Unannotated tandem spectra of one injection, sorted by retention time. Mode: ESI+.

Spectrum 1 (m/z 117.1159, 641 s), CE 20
+++ (above 50% of base peak): 70.068

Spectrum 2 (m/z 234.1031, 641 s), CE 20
+++ (above 50% of base peak): 128.036

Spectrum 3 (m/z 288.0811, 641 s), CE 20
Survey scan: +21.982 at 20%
+++ (above 50% of base peak): 106.053; 126.026
++ (10-50%): 85.031; 88.042; 138.026; 168.035; 252.061; 270.069

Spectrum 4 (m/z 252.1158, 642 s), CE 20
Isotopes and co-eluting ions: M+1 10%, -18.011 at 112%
+++ (above 50% of base peak): 234.102
++ (10-50%): 74.063; 84.047; 87.035; 90.058; 97.032; 102.058; 112.043; 148.065; 161.073; 170.085; 188.097; 216.092
+ (below 10%): 143.062; 235.107

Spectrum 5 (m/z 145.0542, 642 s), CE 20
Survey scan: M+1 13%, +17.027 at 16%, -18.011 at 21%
+++ (above 50% of base peak): 84.048
++ (10-50%): 102.058; 130.054

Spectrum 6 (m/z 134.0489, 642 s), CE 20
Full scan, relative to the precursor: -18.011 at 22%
+++ (above 50% of base peak): 74.026
++ (10-50%): 88.043

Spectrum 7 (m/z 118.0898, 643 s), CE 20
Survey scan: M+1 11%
+++ (above 50% of base peak): 118.090
++ (10-50%): 72.083

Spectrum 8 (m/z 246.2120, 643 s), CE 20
+++ (above 50% of base peak): 246.211
++ (10-50%): 84.046

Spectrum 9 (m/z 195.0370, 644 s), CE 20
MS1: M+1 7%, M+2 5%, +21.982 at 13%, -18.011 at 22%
+++ (above 50% of base peak): 105.004
++ (10-50%): 73.031; 77.008
+ (below 10%): 85.031; 106.007; 107.000

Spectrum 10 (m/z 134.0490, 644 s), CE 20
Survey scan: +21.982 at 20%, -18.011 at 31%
+++ (above 50% of base peak): 74.027
++ (10-50%): 70.032; 88.043

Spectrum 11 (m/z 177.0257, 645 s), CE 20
+++ (above 50% of base peak): 70.068
++ (10-50%): 74.026; 113.075; 118.091; 159.082

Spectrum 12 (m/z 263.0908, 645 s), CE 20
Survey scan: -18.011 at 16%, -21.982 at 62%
+++ (above 50% of base peak): 203.059

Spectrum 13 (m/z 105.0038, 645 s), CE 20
+++ (above 50% of base peak): 104.112

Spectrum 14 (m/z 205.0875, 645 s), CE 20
+++ (above 50% of base peak): 84.048; 85.031
++ (10-50%): 130.054

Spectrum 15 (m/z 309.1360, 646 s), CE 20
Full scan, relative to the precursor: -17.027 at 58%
+++ (above 50% of base peak): 292.107
++ (10-50%): 84.048; 97.032; 114.059; 130.054; 148.064; 208.066; 226.077; 246.102; 273.114; 274.098; 291.128; 293.111; 294.109
+ (below 10%): 69.036; 102.059; 127.044; 128.036; 142.053; 309.134

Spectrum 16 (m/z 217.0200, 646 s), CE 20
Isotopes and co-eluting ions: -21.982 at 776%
+++ (above 50% of base peak): 98.978

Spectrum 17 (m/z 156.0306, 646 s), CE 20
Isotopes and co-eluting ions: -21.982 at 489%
+++ (above 50% of base peak): 110.076

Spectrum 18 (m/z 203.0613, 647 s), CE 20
+++ (above 50% of base peak): 85.032

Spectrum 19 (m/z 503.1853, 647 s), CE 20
+++ (above 50% of base peak): 203.057; 263.091

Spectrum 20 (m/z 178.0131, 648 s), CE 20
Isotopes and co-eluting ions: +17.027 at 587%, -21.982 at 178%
+++ (above 50% of base peak): 118.090
++ (10-50%): 70.068

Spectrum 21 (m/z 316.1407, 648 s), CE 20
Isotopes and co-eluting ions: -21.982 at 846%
+++ (above 50% of base peak): 315.238

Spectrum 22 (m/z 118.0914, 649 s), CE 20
+++ (above 50% of base peak): 118.091

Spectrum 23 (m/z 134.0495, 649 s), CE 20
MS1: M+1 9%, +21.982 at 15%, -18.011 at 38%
+++ (above 50% of base peak): 74.026
++ (10-50%): 70.031; 88.042

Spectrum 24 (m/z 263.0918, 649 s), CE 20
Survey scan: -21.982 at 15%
+++ (above 50% of base peak): 203.058

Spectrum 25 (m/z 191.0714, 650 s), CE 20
+++ (above 50% of base peak): 74.027

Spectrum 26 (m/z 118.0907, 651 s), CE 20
+++ (above 50% of base peak): 118.090

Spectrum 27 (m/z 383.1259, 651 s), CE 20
+++ (above 50% of base peak): 203.058

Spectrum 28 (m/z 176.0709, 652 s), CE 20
+++ (above 50% of base peak): 118.090
++ (10-50%): 70.067

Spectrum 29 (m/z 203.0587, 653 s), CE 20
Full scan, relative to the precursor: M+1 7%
+++ (above 50% of base peak): 85.032

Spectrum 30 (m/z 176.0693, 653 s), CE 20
+++ (above 50% of base peak): 118.090
++ (10-50%): 70.068; 88.043

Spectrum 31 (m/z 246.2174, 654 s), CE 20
+++ (above 50% of base peak): 88.079

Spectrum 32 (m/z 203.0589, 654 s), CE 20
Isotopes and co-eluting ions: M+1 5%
+++ (above 50% of base peak): 84.049; 85.032

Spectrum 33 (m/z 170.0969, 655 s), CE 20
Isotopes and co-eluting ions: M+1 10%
+++ (above 50% of base peak): 124.091
++ (10-50%): 83.063; 95.064; 96.072; 109.078

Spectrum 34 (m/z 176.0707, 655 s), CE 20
+++ (above 50% of base peak): 118.091
++ (10-50%): 70.068; 88.043

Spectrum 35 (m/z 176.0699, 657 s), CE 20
+++ (above 50% of base peak): 118.091
++ (10-50%): 70.068

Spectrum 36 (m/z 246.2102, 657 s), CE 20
+++ (above 50% of base peak): 246.212
++ (10-50%): 88.079

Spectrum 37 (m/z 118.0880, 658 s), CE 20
+++ (above 50% of base peak): 118.091

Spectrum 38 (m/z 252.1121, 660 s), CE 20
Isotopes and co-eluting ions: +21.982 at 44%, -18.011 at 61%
+++ (above 50% of base peak): 234.102
++ (10-50%): 90.058; 97.032; 102.057; 188.095; 216.093

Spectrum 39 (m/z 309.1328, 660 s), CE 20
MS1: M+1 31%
+++ (above 50% of base peak): 130.054; 273.115

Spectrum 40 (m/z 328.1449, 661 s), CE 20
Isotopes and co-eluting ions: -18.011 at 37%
+++ (above 50% of base peak): 310.135
++ (10-50%): 120.085; 292.124

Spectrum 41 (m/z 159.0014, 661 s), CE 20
+++ (above 50% of base peak): 98.978
++ (10-50%): 116.990

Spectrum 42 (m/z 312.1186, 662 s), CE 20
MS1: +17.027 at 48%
+++ (above 50% of base peak): 311.209

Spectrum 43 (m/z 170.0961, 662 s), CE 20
+++ (above 50% of base peak): 124.091
++ (10-50%): 96.072; 109.079; 170.097
+ (below 10%): 83.064

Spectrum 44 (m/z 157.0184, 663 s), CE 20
+++ (above 50% of base peak): 98.978; 110.075
++ (10-50%): 116.991

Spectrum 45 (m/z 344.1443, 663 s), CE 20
+++ (above 50% of base peak): 326.129

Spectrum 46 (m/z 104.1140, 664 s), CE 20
+++ (above 50% of base peak): 104.111

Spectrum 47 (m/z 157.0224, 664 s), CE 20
+++ (above 50% of base peak): 98.979; 110.074
++ (10-50%): 116.990

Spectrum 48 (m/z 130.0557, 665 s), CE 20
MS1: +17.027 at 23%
+++ (above 50% of base peak): 71.063

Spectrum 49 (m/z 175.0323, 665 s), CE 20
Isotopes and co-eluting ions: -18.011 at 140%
+++ (above 50% of base peak): 118.090

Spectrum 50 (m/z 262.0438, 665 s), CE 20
+++ (above 50% of base peak): 98.979
++ (10-50%): 116.990; 136.081

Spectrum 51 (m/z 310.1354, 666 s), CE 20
+++ (above 50% of base peak): 97.031; 292.109

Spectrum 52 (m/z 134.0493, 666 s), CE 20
+++ (above 50% of base peak): 74.027

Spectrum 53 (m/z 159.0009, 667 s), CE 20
+++ (above 50% of base peak): 98.978; 116.990

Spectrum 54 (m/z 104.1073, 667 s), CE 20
+++ (above 50% of base peak): 104.110

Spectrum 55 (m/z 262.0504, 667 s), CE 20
+++ (above 50% of base peak): 98.979; 136.080
++ (10-50%): 116.990; 216.037

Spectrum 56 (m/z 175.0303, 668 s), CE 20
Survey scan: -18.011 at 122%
+++ (above 50% of base peak): 118.090

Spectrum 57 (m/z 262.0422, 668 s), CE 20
+++ (above 50% of base peak): 98.978
++ (10-50%): 116.990; 136.080; 159.001; 216.039

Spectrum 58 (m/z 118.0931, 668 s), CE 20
+++ (above 50% of base peak): 118.090

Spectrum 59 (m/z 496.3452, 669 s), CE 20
+++ (above 50% of base peak): 496.349

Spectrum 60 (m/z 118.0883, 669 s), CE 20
+++ (above 50% of base peak): 118.091

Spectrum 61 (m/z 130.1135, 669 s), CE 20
+++ (above 50% of base peak): 71.064

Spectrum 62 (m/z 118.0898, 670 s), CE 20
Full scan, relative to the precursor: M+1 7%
+++ (above 50% of base peak): 118.090

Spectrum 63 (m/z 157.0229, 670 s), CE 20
+++ (above 50% of base peak): 98.979; 110.075
++ (10-50%): 116.990

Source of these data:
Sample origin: Homo sapiens
Acquired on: Bruker Impact II QqTOF
Sample: material: serum; method: HILIC; SeQuant ZIC-pHILIC Column; Bruker Impact II QqTOF; clinical group: compensated NAFLD-related cirrhosis; chromatography: HILIC; SeQuant ZIC-pHILIC Column
Dataset: Cirrhosis-related metabolomics study
